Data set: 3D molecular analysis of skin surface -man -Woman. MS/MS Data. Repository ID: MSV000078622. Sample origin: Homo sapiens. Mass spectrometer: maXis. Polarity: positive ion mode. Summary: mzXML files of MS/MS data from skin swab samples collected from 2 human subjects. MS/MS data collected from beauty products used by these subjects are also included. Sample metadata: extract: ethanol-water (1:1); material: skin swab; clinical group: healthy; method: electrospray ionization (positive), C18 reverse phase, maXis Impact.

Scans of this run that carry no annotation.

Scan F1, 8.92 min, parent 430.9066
strong (>30%): 226.954 362.927
medium (5-30%): 90.979 139.891 159.966 176.203 192.226 227.961 243.218 284.710 294.939 311.294 312.294 336.703 360.320 362.780 363.928 365.134 388.855 407.255 411.362 412.372 428.731 428.978 429.283 429.307 429.370 430.901

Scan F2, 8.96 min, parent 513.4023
strong (>30%): 95.061 125.953 158.968 209.120 226.957 242.922 285.286 301.164 308.898 311.008 311.942 327.244 334.343 358.718 371.224 403.367 404.911 425.303 430.090 447.373 485.213 489.364 490.461 504.972 507.744 510.389 510.520 511.372

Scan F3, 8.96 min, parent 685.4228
strong (>30%): 685.432
medium (5-30%): 115.079 200.170 226.949 261.100 263.133 265.246 327.291 362.922 390.240 408.805 433.233 437.206 498.899 543.393 549.372 559.461 573.378 597.042 660.765 668.945 681.518 682.454 682.495 682.969 683.435 683.473 683.791

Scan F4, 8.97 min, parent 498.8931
strong (>30%): 226.950 362.921
medium (5-30%): 90.973 134.097 158.957 223.076 225.284 226.990 227.020 227.960 228.956 252.868 258.981 294.936 295.368 326.403 343.186 357.272 362.953 363.958 388.857 397.290 398.731 455.327 458.045 494.299 496.390 497.376

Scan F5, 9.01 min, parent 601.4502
strong (>30%): 99.881 226.950 283.267 575.359 577.567 598.912 599.430 601.451
medium (5-30%): 128.030 158.966 178.126 186.904 200.963 248.103 263.124 282.276 310.307 323.340 395.152 397.081 429.295 531.872 533.447 555.731 557.981 564.408 598.445 599.362

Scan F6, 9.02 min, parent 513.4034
strong (>30%): 149.819 226.943 235.135 242.933 243.165 311.883 337.101 353.342 365.134 378.904 379.214 426.944 440.853 441.355 447.194 447.241 449.394 452.344 458.192 469.034 469.357 475.461 479.397 493.364 508.855 510.284 511.328 511.396

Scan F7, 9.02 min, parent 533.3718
strong (>30%): 163.912 226.952 253.265 254.254 258.903 280.262 450.771 465.218 466.855 467.281 469.366 469.940 476.073 479.366 480.417 486.746 491.337 508.128 529.868 529.905 530.381 530.886 531.333 531.363 531.387 531.431 531.861
medium (5-30%): 463.357

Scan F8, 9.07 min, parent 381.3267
strong (>30%): 147.939 187.874 237.752 251.097 264.929 271.025 311.072 318.850 353.873 375.205 378.210 379.198 379.299 379.702
medium (5-30%): 314.049

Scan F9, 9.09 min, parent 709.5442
strong (>30%): 158.964 172.837 184.083 226.958 239.086 309.270 311.297 325.222 362.928 381.212 437.333 455.344 488.104 521.768 528.381 541.880 645.489 646.824 657.248 672.428 684.226 688.126 705.839 705.960 706.383 706.468 707.177 707.493

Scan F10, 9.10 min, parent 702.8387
strong (>30%): 158.965 162.093 226.953 259.185 294.938 430.916 690.158
medium (5-30%): 144.080 205.081 217.201 307.209 336.170 362.926 365.135 373.103 443.297 523.337 549.295 567.885 583.390 599.415 617.417 634.878 637.433 677.475 695.554 699.460 699.665

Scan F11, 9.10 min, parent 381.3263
strong (>30%): 158.956 349.972 358.136 364.271 381.332
medium (5-30%): 243.945 267.159 312.830

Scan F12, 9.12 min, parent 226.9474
strong (>30%): 158.962
medium (5-30%): 175.147 199.122 207.104 225.106

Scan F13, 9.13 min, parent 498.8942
strong (>30%): 226.951
medium (5-30%): 110.073 158.966 184.894 227.952 294.946 311.093 318.878 341.199 357.289 362.909 362.939 365.149 388.839 430.927 451.227 460.452 465.326 496.827 496.871 497.360 497.394

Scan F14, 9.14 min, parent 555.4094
strong (>30%): 141.073 216.919 228.966 280.274 283.958 293.341 294.283 296.236 343.302 352.792 352.886 355.819 372.957 431.294 459.787 521.374 525.671 532.189 533.811 542.937 551.397 551.630 552.387 552.481 552.565 552.869 553.412 553.463

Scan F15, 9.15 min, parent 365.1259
strong (>30%): 90.975 99.870 158.965 202.836 214.811 226.081 226.949 243.103 254.883 288.988 294.276 304.271 329.258 361.171 363.170 363.243
medium (5-30%): 218.929 303.858 318.317 320.872

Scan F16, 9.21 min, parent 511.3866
strong (>30%): 511.394
medium (5-30%): 161.131 171.099 174.931 188.106 226.944 283.274 306.887 365.285 368.308 375.008 378.190 399.388 441.216 442.316 442.865 443.317 445.318 465.363 469.357 469.395 471.381 493.270 508.589 508.858 509.289 509.348 509.483

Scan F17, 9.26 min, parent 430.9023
strong (>30%): 226.951
medium (5-30%): 80.884 139.981 158.964 176.999 191.036 200.950 216.117 227.954 228.957 250.873 294.946 308.386 308.854 311.295 320.872 320.919 332.274 362.925 365.135 389.358 411.408 428.217 428.361 429.323 429.379
weak (<5%): 123.031 429.267

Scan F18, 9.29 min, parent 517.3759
strong (>30%): 84.018 117.861 214.913 226.946 233.115 233.153 234.127 235.136 243.946 248.872 296.936 327.704 357.692 362.925 374.385 379.427 440.064 451.342 453.353 473.706 515.356 515.870
medium (5-30%): 381.322 383.084 447.894 509.029

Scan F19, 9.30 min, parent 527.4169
strong (>30%): 78.094 178.820 184.887 185.880 186.897 226.962 230.003 301.217 311.202 318.889 320.863 328.006 341.652 362.924 389.944 461.466 468.901 471.326 502.683 524.399 524.559 525.288 525.325 525.401 525.435
medium (5-30%): 97.902 117.022

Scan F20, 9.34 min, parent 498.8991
strong (>30%): 226.951
medium (5-30%): 127.147 137.011 158.970 168.219 181.945 227.959 239.240 264.026 294.939 295.989 342.859 362.109 362.923 368.947 391.308 435.940 455.325 456.846 496.406 497.324 497.373
weak (<5%): 384.819 453.873 463.340 495.470

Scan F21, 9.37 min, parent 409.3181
strong (>30%): 191.201 204.022 214.058 226.952 260.811 273.136 297.181 298.893 370.033 388.337 407.203

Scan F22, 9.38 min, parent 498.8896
strong (>30%): 226.951 362.923 430.915
medium (5-30%): 158.964 171.015 172.074 225.844 227.207 227.954 231.236 261.152 289.170 294.945 320.864 331.261 363.925 364.938 375.270 431.347 431.910 434.839 455.116 463.339 496.839 497.283 497.336 497.377 498.887

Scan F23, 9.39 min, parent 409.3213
strong (>30%): 150.131 175.147 183.136 222.999 226.952 234.982 236.168 243.938 253.011 294.938 295.219 320.276 342.718 343.017 343.223 343.869 347.102 353.341 362.995 368.056 404.280 406.123 407.190 407.275 407.359
medium (5-30%): 356.855

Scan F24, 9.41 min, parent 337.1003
strong (>30%): 337.105
medium (5-30%): 226.212 254.305 270.769 276.915 282.286 335.112 335.184
weak (<5%): 235.162

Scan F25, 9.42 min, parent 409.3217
strong (>30%): 409.322
medium (5-30%): 131.936 184.891 208.863 226.955 243.932 266.174 298.250 333.889 371.171 407.189 407.323 407.359

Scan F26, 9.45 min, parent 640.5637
strong (>30%): 94.100 164.920 283.258 311.294 313.216 583.215 621.919 623.653 637.195 637.371 637.473 638.965
medium (5-30%): 226.956 255.234 262.314 284.934 301.085 312.294 315.192 339.091 385.193 401.954 515.877 537.504 636.929 637.546 637.928 638.447

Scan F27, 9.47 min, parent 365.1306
strong (>30%): 158.968 226.952
medium (5-30%): 105.032 161.128 220.199 227.738 228.944 243.090 250.888 254.879 257.878 271.247 282.286 294.941 313.209 324.069 326.924 327.187 330.688 337.813 349.345 350.969 363.169 363.236 363.332

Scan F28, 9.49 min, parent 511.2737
strong (>30%): 111.119 128.154 142.941 142.973 144.953 147.115 265.276 306.898 481.818 487.352 492.466 508.872 509.377 511.275
medium (5-30%): 237.237 269.249 493.297 509.250

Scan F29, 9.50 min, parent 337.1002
strong (>30%): 337.104
medium (5-30%): 175.000 184.174 225.118 252.762 265.963 299.216 321.316 330.961
weak (<5%): 81.031 254.759 304.302 311.778 333.882

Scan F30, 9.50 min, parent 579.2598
strong (>30%): 164.921 210.925
medium (5-30%): 104.979 133.095 139.153 142.937 211.932 212.924 226.946 241.025 273.791 281.281 306.891 310.314 337.112 362.924 408.811 430.909 511.283 513.304 547.854 548.282 553.398 575.718 575.885 576.382 577.515 577.558

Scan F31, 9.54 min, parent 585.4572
strong (>30%): 137.134 158.966 165.916 211.209 226.955 239.138 273.163 289.997 317.200 427.393 430.914 443.264 447.902 462.698 487.102 513.346 515.292 517.381 523.228 552.383 553.305 562.373 572.367 573.129 582.405 582.453 583.457 583.504

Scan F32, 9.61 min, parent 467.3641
strong (>30%): 467.369
medium (5-30%): 242.303 370.233 393.338 430.364 447.194 464.536 464.742 465.171 465.210 465.291 465.368

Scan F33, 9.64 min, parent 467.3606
strong (>30%): 238.087 265.970 294.949 390.124 465.175 465.353

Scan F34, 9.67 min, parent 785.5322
strong (>30%): 199.153 226.952 232.904 349.213 369.896 447.902 467.393 470.838 498.902 546.942 592.845 634.872 653.427 694.458 716.438 737.484 741.809 757.750 762.332 774.287 782.244 782.283 782.543 783.035 783.224 783.321 783.561 783.637

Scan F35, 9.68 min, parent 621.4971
strong (>30%): 133.100 164.915 210.929 212.925 226.950 283.154 287.944 311.276 317.186 320.249 339.214 340.363 419.273 437.047 463.195 473.373 560.421 579.422 587.431 588.430 589.420 591.360 618.740 618.774 619.428 619.475 619.523 619.929

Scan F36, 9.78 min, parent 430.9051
strong (>30%): 226.952
medium (5-30%): 82.993 90.973 158.959 161.028 180.014 194.926 227.951 228.962 239.806 252.872 294.926 294.951 311.296 336.881 361.242 362.917 363.957 365.122 366.138 387.180 391.174 395.274 428.372 428.425 429.301 429.336
weak (<5%): 369.669

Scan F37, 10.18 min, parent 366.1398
strong (>30%): 193.899 234.900
medium (5-30%): 164.200
